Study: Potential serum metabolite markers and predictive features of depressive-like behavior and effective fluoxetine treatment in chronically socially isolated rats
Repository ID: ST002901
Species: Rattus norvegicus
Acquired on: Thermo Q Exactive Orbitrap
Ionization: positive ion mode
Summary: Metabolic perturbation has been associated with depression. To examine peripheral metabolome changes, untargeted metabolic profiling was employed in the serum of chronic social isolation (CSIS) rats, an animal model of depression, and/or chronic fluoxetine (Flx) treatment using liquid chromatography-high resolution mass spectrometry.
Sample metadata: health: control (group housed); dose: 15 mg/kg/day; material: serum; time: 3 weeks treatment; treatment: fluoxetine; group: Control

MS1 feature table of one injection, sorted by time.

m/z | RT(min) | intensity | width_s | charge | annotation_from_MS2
141.113 | 9.68 | 2.2e6 | 9 | - |
158.117 | 9.73 | 6.7e8 | 16 | 1 |
315.227 | 9.73 | 2.9e7 | 13 | - |
159.114 | 9.73 | 2.4e6 | 16 | - |
60.056 | 9.78 | 5.6e6 | 10 | - |
158.111 | 9.78 | 3.0e6 | 13 | - |
110.020 | 9.78 | 1.7e6 | 13 | - |
157.097 | 9.84 | 4.0e6 | 19 | - |
95.060 | 9.84 | 2.7e6 | 26 | - | C5H7N2+
83.060 | 9.89 | 9.3e7 | 22 | - | C4H7N2+
131.081 | 9.89 | 2.8e6 | 10 | - | C5H11N2O2+
182.080 | 9.95 | 8.5e6 | 10 | - | Tyrosine, C9H11NO3 [M+H]+
144.102 | 10.00 | 8.6e8 | 13 | 1 |
287.196 | 10.00 | 4.9e7 | 10 | 1 |
118.065 | 10.00 | 3.1e6 | 19 | - |
118.086 | 10.05 | 2.0e9 | 16 | 1 |
235.165 | 10.05 | 1.1e8 | 16 | 1 |
119.089 | 10.05 | 1.1e8 | 16 | 1 |
261.180 | 10.05 | 8.3e7 | 13 | 1 | C12H25N2O4+
136.075 | 10.05 | 7.6e7 | 13 | 1 |
165.054 | 10.05 | 4.2e7 | 13 | 1 | C9H9O3+
123.044 | 10.05 | 4.0e7 | 13 | 1 |
192.108 | 10.05 | 3.1e7 | 13 | - |
130.086 | 10.05 | 3.0e7 | 13 | 1 |
183.084 | 10.05 | 2.3e7 | 13 | - |
119.049 | 10.05 | 1.9e7 | 13 | - |
147.044 | 10.05 | 1.5e7 | 13 | 1 | C9H7O2+
145.099 | 10.05 | 1.0e7 | 13 | - |
174.084 | 10.05 | 4.7e6 | 13 | - |
130.067 | 10.05 | 4.2e6 | 13 | - |
144.106 | 10.05 | 3.3e6 | 16 | - |
121.064 | 10.05 | 2.6e6 | 13 | - |
127.076 | 10.05 | 2.3e6 | 13 | - |
191.105 | 10.05 | 1.9e6 | 13 | - |
91.054 | 10.05 | 1.8e6 | 13 | - |
118.082 | 10.10 | 9.6e6 | 13 | 1 |
118.079 | 10.10 | 1.6e6 | 16 | - |
138.055 | 10.16 | 1.1e8 | 13 | 1 | C7H8NO2+
70.065 | 10.16 | 7.1e6 | 10 | - |
257.146 | 10.16 | 2.5e6 | 13 | - | C10H22N2NaO4+
140.068 | 10.16 | 1.9e6 | 16 | - |
83.060 | 10.21 | 8.0e7 | 19 | - |
70.065 | 10.21 | 4.7e7 | 13 | 1 |
117.074 | 10.26 | 5.4e7 | 13 | 1 |
160.096 | 10.26 | 1.1e7 | 10 | 1 |
116.066 | 10.26 | 6.5e6 | 13 | 1 |
116.075 | 10.26 | 5.4e6 | 13 | 1 |
116.074 | 10.26 | 3.4e6 | 16 | - |
177.134 | 10.26 | 3.2e6 | 19 | - |
75.075 | 10.26 | 3.2e6 | 13 | - |
121.081 | 10.26 | 1.9e6 | 13 | - |
60.056 | 10.32 | 2.7e6 | 13 | - |
132.076 | 10.37 | 5.7e6 | 13 | - |
105.074 | 10.37 | 2.7e6 | 13 | 1 |
563.220 | 10.37 | 1.7e6 | 13 | - |
81.045 | 10.43 | 7.4e6 | 16 | 1 | C4H5N2+
95.060 | 10.43 | 3.1e6 | 23 | - |
104.107 | 10.43 | 2.8e6 | 26 | 1 | C5H14NO+
178.086 | 10.43 | 2.0e6 | 13 | - | C10H12NO2+
83.060 | 10.48 | 7.4e7 | 30 | - |
141.113 | 10.48 | 2.1e6 | 16 | 1 |
79.990 | 10.70 | 3.7e7 | 26 | 1 |
122.924 | 10.76 | 6.6e7 | 13 | 1 |
79.990 | 10.76 | 5.5e7 | 13 | 1 |
290.846 | 10.76 | 4.2e7 | 13 | - |
200.068 | 10.76 | 4.1e7 | 13 | 1 |
206.885 | 10.76 | 2.9e7 | 13 | - |
292.844 | 10.76 | 1.2e7 | 13 | - |
458.769 | 10.76 | 1.2e7 | 13 | - |
542.730 | 10.76 | 9.0e6 | 13 | - |
374.807 | 10.76 | 7.3e6 | 13 | - |
208.883 | 10.76 | 5.9e6 | 13 | - |
460.767 | 10.76 | 5.0e6 | 13 | - |
544.728 | 10.76 | 4.7e6 | 13 | - |
626.691 | 10.76 | 4.3e6 | 13 | - |
628.689 | 10.76 | 2.8e6 | 10 | - |
376.805 | 10.76 | 2.5e6 | 13 | - |
162.112 | 10.81 | 6.6e8 | 23 | 1 | C7H16NO3+
163.109 | 10.81 | 2.3e6 | 23 | 1 |
117.066 | 10.92 | 3.9e6 | 13 | - | C4H9N2O2+
104.107 | 10.92 | 2.7e6 | 36 | - | C5H14NO [M]+
122.071 | 10.97 | 4.4e6 | 16 | 1 | C6H8N3+
189.123 | 10.97 | 3.9e6 | 13 | - |
144.048 | 10.97 | 2.2e6 | 16 | - |
74.096 | 10.97 | 1.6e6 | 26 | 1 |
83.060 | 11.03 | 8.1e7 | 55 | 1 | C4H7N2+
157.097 | 11.03 | 2.7e7 | 13 | 1 | C7H13N2O2+
265.111 | 11.03 | 9.7e6 | 16 | 1 | Thiamine, C12H17N4OS [M]+
81.045 | 11.03 | 7.4e6 | 23 | - |
84.064 | 11.03 | 4.0e6 | 36 | 1 |
144.102 | 11.03 | 3.4e6 | 16 | 1 |
238.099 | 11.08 | 1.2e7 | 32 | 1 | Ketamine, C13H16ClNO [M+H]+
143.081 | 11.08 | 9.1e6 | 13 | - |
90.055 | 11.08 | 6.5e6 | 10 | - |
95.060 | 11.08 | 2.9e6 | 49 | 1 | C5H7N2+
129.066 | 11.08 | 2.8e6 | 13 | - | C5H9N2O2+
100.075 | 11.08 | 2.4e6 | 42 | - | C5H10NO+
188.103 | 11.14 | 1.7e7 | 13 | 1 | C7H14N3O3+
141.066 | 11.14 | 1.5e7 | 13 | - | C6H9N2O2+
118.086 | 11.14 | 1.4e7 | 26 | - |
229.154 | 11.14 | 1.2e7 | 23 | 1 | C11H21N2O3+
147.022 | 11.14 | 4.2e6 | 13 | - |
241.154 | 11.14 | 2.1e6 | 20 | 1 |
126.022 | 11.19 | 1.7e8 | 10 | 1 |
132.065 | 11.19 | 4.8e7 | 13 | 1 |
143.048 | 11.19 | 6.4e6 | 10 | - |
167.048 | 11.19 | 6.1e6 | 10 | - | C4H11N2O3S+
212.103 | 11.19 | 2.7e6 | 13 | - |
148.004 | 11.19 | 2.1e6 | 16 | - |
147.076 | 11.19 | 1.9e6 | 10 | - |
64.016 | 11.19 | 1.7e6 | 23 | - |
86.060 | 11.19 | 1.6e6 | 13 | - | C4H8NO+
219.134 | 11.25 | 1.4e7 | 10 | - | C9H19N2O4+
175.107 | 11.25 | 7.3e6 | 13 | 1 | C7H15N2O3+
215.069 | 11.25 | 2.3e6 | 10 | - |
90.055 | 11.30 | 1.7e8 | 13 | 1 |
120.065 | 11.30 | 7.7e7 | 10 | 1 |
134.019 | 11.30 | 2.8e7 | 10 | - |
90.976 | 11.30 | 1.1e7 | 16 | - |
74.060 | 11.30 | 6.9e6 | 10 | - |
102.055 | 11.30 | 6.4e6 | 10 | - |
94.062 | 11.30 | 4.6e6 | 13 | - |
169.985 | 11.30 | 3.0e6 | 13 | - |
125.076 | 11.30 | 2.9e6 | 10 | - |
132.102 | 11.30 | 2.7e6 | 59 | - | C6H14NO2+
64.016 | 11.35 | 2.4e8 | 16 | 1 |
81.045 | 11.35 | 3.9e6 | 19 | - | C4H5N2+
132.077 | 11.41 | 1.4e8 | 10 | 1 |
154.058 | 11.41 | 2.8e7 | 10 | 1 |
136.048 | 11.41 | 1.7e7 | 10 | - |
312.015 | 11.41 | 4.5e6 | 10 | - |
197.089 | 11.41 | 3.8e6 | 16 | - |
219.071 | 11.41 | 3.7e6 | 13 | - |
244.027 | 11.41 | 2.8e6 | 13 | - |
135.003 | 11.41 | 2.0e6 | 39 | - |
226.951 | 11.46 | 1.9e8 | 36 | 1 |
105.042 | 11.46 | 1.7e8 | 32 | 1 |
90.977 | 11.46 | 1.0e8 | 36 | 1 |
362.926 | 11.46 | 5.9e7 | 36 | - |
430.913 | 11.46 | 5.7e7 | 32 | 1 |
498.900 | 11.46 | 4.1e7 | 29 | 1 |
294.938 | 11.46 | 3.9e7 | 36 | 1 |
566.887 | 11.46 | 3.2e7 | 29 | 1 |
634.875 | 11.46 | 2.5e7 | 26 | 1 |
702.862 | 11.46 | 1.7e7 | 26 | 1 |
770.849 | 11.46 | 1.3e7 | 26 | 1 |
240.967 | 11.46 | 5.9e6 | 36 | - |
444.928 | 11.46 | 3.7e6 | 33 | - |
376.941 | 11.46 | 3.5e6 | 33 | 1 |
580.903 | 11.46 | 3.0e6 | 29 | 1 |
172.979 | 11.46 | 2.2e6 | 36 | - |
64.018 | 11.46 | 2.2e6 | 23 | - |
308.954 | 11.46 | 2.1e6 | 33 | - |
648.890 | 11.46 | 2.1e6 | 29 | 1 |
144.102 | 11.46 | 1.9e6 | 10 | - |
600.881 | 11.46 | 1.9e6 | 23 | 1 |
872.830 | 11.46 | 1.9e6 | 26 | - |
199.990 | 11.46 | 1.9e6 | 33 | 1 |
159.967 | 11.46 | 1.7e6 | 36 | - |
716.877 | 11.46 | 1.6e6 | 23 | - |
132.003 | 11.52 | 2.8e7 | 36 | 1 |
838.836 | 11.52 | 8.8e6 | 26 | 1 |
804.843 | 11.52 | 3.4e6 | 23 | 1 |
512.916 | 11.52 | 3.2e6 | 29 | 1 |
736.855 | 11.52 | 2.5e6 | 23 | 1 |
668.868 | 11.52 | 2.4e6 | 26 | 1 |
64.016 | 11.57 | 2.0e8 | 13 | 1 |
90.055 | 11.63 | 4.1e6 | 55 | - |
132.102 | 11.63 | 1.9e6 | 23 | - |
64.016 | 11.68 | 2.6e8 | 26 | - |
118.061 | 11.68 | 7.4e6 | 10 | - | C3H8N3O2+
162.025 | 11.68 | 3.5e6 | 10 | - |
214.006 | 11.73 | 5.8e6 | 13 | - |
192.024 | 11.73 | 4.6e6 | 13 | - |
281.993 | 11.73 | 4.3e6 | 13 | - |
417.967 | 11.73 | 1.7e6 | 13 | - |
349.980 | 11.73 | 1.7e6 | 13 | - |
129.066 | 11.79 | 2.9e7 | 10 | 1 | C5H9N2O2+
173.029 | 11.79 | 1.0e7 | 10 | - |
309.004 | 11.79 | 2.4e6 | 10 | - |
231.170 | 11.79 | 1.8e6 | 13 | - |
64.016 | 11.90 | 9.1e7 | 19 | - |
83.060 | 11.90 | 7.6e7 | 23 | - |
327.014 | 11.95 | 1.5e7 | 13 | - |
259.027 | 11.95 | 1.1e7 | 13 | 1 |
395.002 | 11.95 | 6.2e6 | 10 | - |
427.078 | 11.95 | 5.4e6 | 10 | - |
462.989 | 11.95 | 3.7e6 | 10 | - |
252.077 | 11.95 | 3.2e6 | 13 | 1 |
230.095 | 11.95 | 2.7e6 | 13 | 1 | Ergothioneine, C9H16N3O2S [M]+
76.039 | 11.95 | 2.3e6 | 10 | - |
147.076 | 12.00 | 1.5e8 | 13 | 1 | Glutamine, C5H10N2O3 [M+H]+
130.050 | 12.00 | 9.9e7 | 13 | 1 |
191.040 | 12.00 | 9.3e7 | 13 | 1 |
169.058 | 12.00 | 2.8e7 | 13 | 1 | C5H10N2O3 [M+Na]+
359.091 | 12.00 | 1.4e7 | 13 | - |
171.076 | 12.00 | 7.3e6 | 13 | 1 |
120.003 | 12.00 | 4.1e6 | 16 | - |
76.039 | 12.06 | 2.3e7 | 10 | 1 |
188.035 | 12.06 | 3.9e6 | 16 | 1 |
210.017 | 12.06 | 2.5e6 | 13 | - |
132.102 | 12.06 | 2.3e6 | 26 | - |
166.053 | 12.11 | 7.1e6 | 13 | 1 | Methionine sulfoxide, C5H11NO3S [M+H]+
106.049 | 12.11 | 4.1e6 | 13 | - |
116.070 | 12.11 | 3.1e6 | 29 | - |
100.076 | 12.11 | 2.5e6 | 23 | - |
113.107 | 12.17 | 9.5e6 | 13 | 1 | 1,4-Diazabicyclo[2.2.2]octane, C6H12N2 [M+H]+
177.024 | 12.17 | 3.7e6 | 16 | 1 |
106.050 | 12.22 | 8.9e7 | 13 | 1 |
83.060 | 12.22 | 7.4e7 | 29 | - |
133.061 | 12.22 | 2.7e7 | 13 | - |
212.100 | 12.22 | 8.1e6 | 13 | - |
81.045 | 12.22 | 7.3e6 | 59 | - |
190.118 | 12.22 | 5.8e6 | 13 | - |
118.086 | 12.22 | 5.3e6 | 32 | 1 |
150.014 | 12.22 | 5.3e6 | 13 | 1 |
110.057 | 12.22 | 4.3e6 | 13 | - |
88.039 | 12.22 | 4.0e6 | 13 | 1 |
60.045 | 12.22 | 2.8e6 | 10 | - |
173.092 | 12.22 | 1.9e6 | 13 | - | C7H13N2O3+
95.060 | 12.38 | 2.8e6 | 20 | - |
100.076 | 12.38 | 2.6e6 | 20 | - |
83.060 | 12.55 | 5.6e7 | 17 | - |
229.118 | 12.55 | 1.7e6 | 36 | 1 |
95.060 | 12.60 | 2.8e6 | 120 | - | C5H7N2+
113.107 | 12.66 | 1.9e7 | 13 | 1 | C6H13N2+
205.081 | 12.66 | 8.7e6 | 13 | 1 | Glutamylglycine, C7H12N2O5 [M+H]+
100.076 | 12.66 | 3.1e6 | 23 | - |
83.060 | 12.71 | 7.7e7 | 17 | 1 |
176.103 | 12.77 | 6.3e7 | 13 | 1 |
159.076 | 12.77 | 4.3e7 | 13 | 1 |
198.085 | 12.77 | 1.9e7 | 13 | 1 |
116.070 | 12.77 | 3.8e6 | 100 | - | C5H10NO2+
113.071 | 12.77 | 3.2e6 | 13 | - |
122.081 | 12.77 | 1.9e6 | 13 | - |
81.045 | 13.04 | 6.4e6 | 13 | - |
276.118 | 13.04 | 6.2e6 | 13 | 1 | C10H18N3O6+
216.063 | 13.04 | 1.7e6 | 13 | - |
255.064 | 13.38 | 3.0e6 | 13 | - |
668.334 | 13.49 | 2.0e6 | 14 | 2 |
582.292 | 13.49 | 1.7e6 | 20 | 2 |
632.816 | 13.55 | 1.1e7 | 17 | 2 |
118.086 | 13.55 | 2.9e6 | 17 | - |
100.075 | 13.83 | 4.1e6 | 64 | - | C5H10NO+
245.185 | 13.88 | 2.2e6 | 13 | 1 | C12H25N2O3+
258.109 | 13.94 | 1.7e8 | 17 | 1 | C8H21NO6P+
515.211 | 13.94 | 3.7e6 | 10 | 1 | C16H41N2O12P2+
118.086 | 13.94 | 2.7e6 | 17 | - |
83.060 | 14.00 | 9.2e7 | 23 | 1 |
280.091 | 14.00 | 2.3e7 | 17 | 1 | Glycero-3-phosphocholine, C8H20NO6P [M+Na]+
537.193 | 14.00 | 9.0e6 | 17 | 1 | C16H40N2NaO12P2+
104.107 | 14.00 | 2.7e6 | 34 | - | C5H14NO+
184.073 | 14.00 | 1.8e6 | 17 | - | C5H15NO4P+
118.086 | 14.16 | 2.4e6 | 70 | - | C5H12NO2+
81.045 | 14.22 | 5.9e6 | 17 | - |
245.185 | 14.50 | 2.8e6 | 17 | 1 | C12H25N2O3+
100.075 | 14.55 | 4.4e6 | 20 | - | C5H10NO+
83.060 | 14.77 | 5.0e7 | 13 | 1 |
81.045 | 14.77 | 5.1e6 | 13 | - |
104.107 | 14.77 | 1.7e6 | 50 | - | C5H14NO [M]+
100.076 | 14.83 | 3.6e6 | 13 | - |
83.060 | 14.88 | 5.7e7 | 60 | 1 |
203.150 | 14.88 | 1.4e7 | 26 | 1 | C8H18N4O2 [M+H]+
100.076 | 15.16 | 3.2e6 | 20 | - |
83.060 | 15.21 | 5.7e7 | 16 | - |
81.045 | 15.21 | 5.0e6 | 20 | 1 |
188.139 | 15.32 | 1.9e7 | 16 | 1 | NIL, C8H17N3O2 [M+H]+
84.064 | 15.38 | 2.9e6 | 33 | - |
118.086 | 15.38 | 2.3e6 | 238 | - | C5H12NO2+
189.134 | 15.43 | 2.3e6 | 13 | 1 |
132.102 | 15.43 | 1.7e6 | 105 | - | C6H14NO2+
189.134 | 15.76 | 4.3e6 | 23 | 1 | C7H17N4O2+
174.123 | 15.76 | 2.9e6 | 13 | 1 |
170.092 | 15.93 | 2.0e7 | 13 | 1 |
124.087 | 15.93 | 4.4e6 | 16 | 1 | C6H10N3+
156.077 | 16.15 | 1.5e8 | 13 | 1 |
110.071 | 16.15 | 3.7e7 | 13 | 1 |
165.088 | 16.15 | 3.0e7 | 13 | - |
118.079 | 16.15 | 9.9e6 | 13 | - |
157.080 | 16.15 | 9.8e6 | 13 | 1 |
84.064 | 16.15 | 3.6e6 | 43 | - |
178.058 | 16.15 | 3.4e6 | 16 | 1 |
95.060 | 16.15 | 2.4e6 | 125 | - | C5H7N2+
81.045 | 16.20 | 5.9e6 | 66 | - | C4H5N2+
100.076 | 16.20 | 3.6e6 | 69 | - |
161.128 | 16.36 | 1.2e7 | 13 | 1 | N-Methyllysine, C7H16N2O2 [M+H]+
130.086 | 16.36 | 2.4e6 | 17 | 1 | C6H12NO2+
175.143 | 16.42 | 1.1e7 | 13 | 1 | C8H19N2O2+
81.045 | 16.42 | 5.1e6 | 23 | - |
104.107 | 16.42 | 1.9e6 | 105 | - | C5H14NO [M]+
74.096 | 16.42 | 1.7e6 | 59 | - |
175.119 | 16.47 | 2.6e8 | 17 | 1 | C6H15N4O2+
83.060 | 16.47 | 7.6e7 | 17 | 1 |
130.097 | 16.47 | 4.0e6 | 13 | 1 |
176.116 | 16.47 | 3.8e6 | 17 | 1 |
116.070 | 16.47 | 3.7e6 | 27 | - | C5H10NO2+
197.100 | 16.47 | 2.6e6 | 17 | 1 |
185.127 | 16.53 | 1.9e7 | 17 | - |
349.229 | 16.53 | 4.2e6 | 13 | 1 | C12H29N8O4+
158.092 | 16.53 | 3.5e6 | 17 | 1 |
175.125 | 16.53 | 1.8e6 | 13 | - |
175.127 | 16.53 | 1.8e6 | 13 | - |
170.092 | 16.64 | 3.0e7 | 13 | 1 | C7H12N3O2+
191.139 | 16.64 | 3.0e6 | 13 | 1 |
100.075 | 16.75 | 3.6e6 | 43 | - |
148.116 | 16.86 | 1.4e7 | 10 | 1 |
147.113 | 16.92 | 2.0e8 | 13 | 1 |
130.086 | 16.92 | 1.0e8 | 13 | 1 | C6H12NO2+
84.081 | 16.92 | 1.2e7 | 13 | 1 |
155.127 | 16.92 | 9.5e6 | 13 | - |
137.103 | 16.92 | 4.4e6 | 13 | - |
129.102 | 16.92 | 3.9e6 | 13 | 1 |
83.060 | 17.03 | 5.2e7 | 13 | - |
246.181 | 17.08 | 4.0e6 | 13 | 1 |
83.060 | 17.25 | 6.3e7 | 17 | - |
133.097 | 17.25 | 3.8e7 | 17 | 1 |
116.070 | 17.25 | 2.1e7 | 17 | 1 | C5H9NO2 [M+H]+
81.045 | 17.25 | 4.7e6 | 23 | - | C4H5N2+
115.086 | 17.25 | 4.1e6 | 17 | 1 | C5H11N2O+
100.075 | 17.25 | 3.4e6 | 23 | - |
70.065 | 17.25 | 2.9e6 | 17 | 1 |
189.159 | 17.30 | 9.0e7 | 13 | 1 |
83.060 | 17.41 | 5.1e7 | 16 | - |
74.096 | 17.74 | 1.8e6 | 20 | - |
309.165 | 18.14 | 3.9e6 | 13 | 1 |
83.060 | 18.36 | 5.1e7 | 13 | 1 |
81.045 | 18.36 | 4.8e6 | 37 | - |
100.076 | 18.41 | 3.9e6 | 53 | - | C5H10NO+
74.096 | 18.41 | 1.9e6 | 33 | - |
83.060 | 18.63 | 4.5e7 | 30 | - |
81.045 | 18.69 | 4.2e6 | 17 | - |
182.985 | 18.74 | 6.1e6 | 13 | 1 |
144.982 | 18.74 | 3.7e6 | 13 | 1 |
197.000 | 18.74 | 2.9e6 | 13 | 1 |
104.107 | 18.80 | 2.0e6 | 40 | - |
117.138 | 18.85 | 3.1e6 | 20 | 1 | C6H17N2+
100.076 | 19.13 | 4.0e6 | 33 | - | C5H10NO+
83.060 | 19.24 | 4.7e7 | 33 | - |
95.060 | 19.63 | 2.8e6 | 56 | - | C5H7N2+
83.060 | 19.68 | 4.1e7 | 13 | - |
74.096 | 19.68 | 1.9e6 | 26 | - |
112.087 | 19.74 | 1.9e7 | 17 | 1 | Histamine, C5H9N3 [M+H]+
83.060 | 20.12 | 5.3e7 | 50 | 1 |
167.013 | 20.12 | 1.0e7 | 33 | 1 |
181.028 | 20.12 | 2.6e6 | 36 | 1 |
208.039 | 20.12 | 2.3e6 | 33 | 1 |
74.096 | 20.12 | 1.9e6 | 26 | - |
139.018 | 20.12 | 1.6e6 | 36 | 1 |
100.076 | 20.34 | 4.1e6 | 30 | - | C5H10NO+
81.045 | 20.40 | 4.3e6 | 63 | - |
83.060 | 20.56 | 4.6e7 | 30 | - |
100.076 | 20.84 | 4.2e6 | 30 | - | C5H10NO+
74.096 | 21.06 | 1.7e6 | 20 | - |
81.045 | 21.28 | 4.0e6 | 36 | - |
74.096 | 21.28 | 1.8e6 | 33 | - |
100.076 | 21.33 | 4.1e6 | 50 | - | C5H10NO+
104.107 | 21.33 | 1.8e6 | 43 | - | C5H14NO [M]+
89.107 | 21.50 | 2.0e6 | 13 | 1 |
83.060 | 21.61 | 4.4e7 | 30 | - |
81.045 | 21.61 | 3.9e6 | 17 | - |
74.096 | 21.61 | 1.8e6 | 17 | - |
104.107 | 21.66 | 1.6e6 | 20 | - | C5H14NO [M]+
83.060 | 22.05 | 4.8e7 | 20 | - |
100.076 | 22.11 | 6.3e6 | 57 | 1 | C5H10NO+
104.107 | 22.11 | 1.7e6 | 20 | - | C5H14NO [M]+
74.096 | 22.22 | 1.7e6 | 30 | - |
83.060 | 22.28 | 4.3e7 | 30 | - |
81.045 | 22.39 | 3.7e6 | 40 | - |
154.990 | 22.83 | 1.7e6 | 13 | 1 |
182.985 | 22.94 | 7.5e6 | 23 | 1 |
100.075 | 22.94 | 4.3e6 | 17 | - | C5H10NO+
197.000 | 22.94 | 4.1e6 | 23 | 1 |
104.107 | 22.94 | 2.1e6 | 17 | - |
83.060 | 23.00 | 5.1e7 | 37 | 1 |
74.096 | 23.00 | 2.2e6 | 17 | - |
100.076 | 23.61 | 4.4e6 | 30 | - | C5H10NO+
83.060 | 24.05 | 4.3e7 | 17 | 1 |
100.076 | 24.05 | 4.2e6 | 60 | - | C5H10NO+
81.045 | 24.05 | 4.2e6 | 37 | - |
123.085 | 24.05 | 2.2e6 | 890 | 1 |
74.096 | 24.05 | 1.9e6 | 53 | - |
83.060 | 24.21 | 4.8e7 | 17 | 1 |
104.107 | 24.27 | 2.1e6 | 50 | - |
74.096 | 24.27 | 1.9e6 | 23 | 1 |
83.060 | 24.32 | 4.3e7 | 13 | - |
81.045 | 24.38 | 3.7e6 | 20 | - |
83.060 | 24.43 | 4.3e7 | 20 | - |
182.985 | 24.49 | 7.9e6 | 13 | 1 |
197.000 | 24.49 | 3.8e6 | 13 | 1 |
144.982 | 24.49 | 3.1e6 | 10 | 1 |
154.990 | 24.49 | 1.9e6 | 13 | 1 |
83.060 | 24.54 | 5.6e7 | 10 | - |
81.045 | 24.99 | 4.7e6 | 13 | 1 |
83.060 | 25.10 | 5.7e7 | 20 | 1 |
81.045 | 25.27 | 5.5e6 | 30 | - |
83.060 | 25.49 | 5.1e7 | 20 | - |
100.076 | 25.54 | 3.4e6 | 74 | - | C5H10NO+
104.107 | 25.60 | 2.0e6 | 50 | - |
95.060 | 25.71 | 2.5e6 | 136 | - | C5H7N2+
81.045 | 25.77 | 5.9e6 | 30 | 1 |
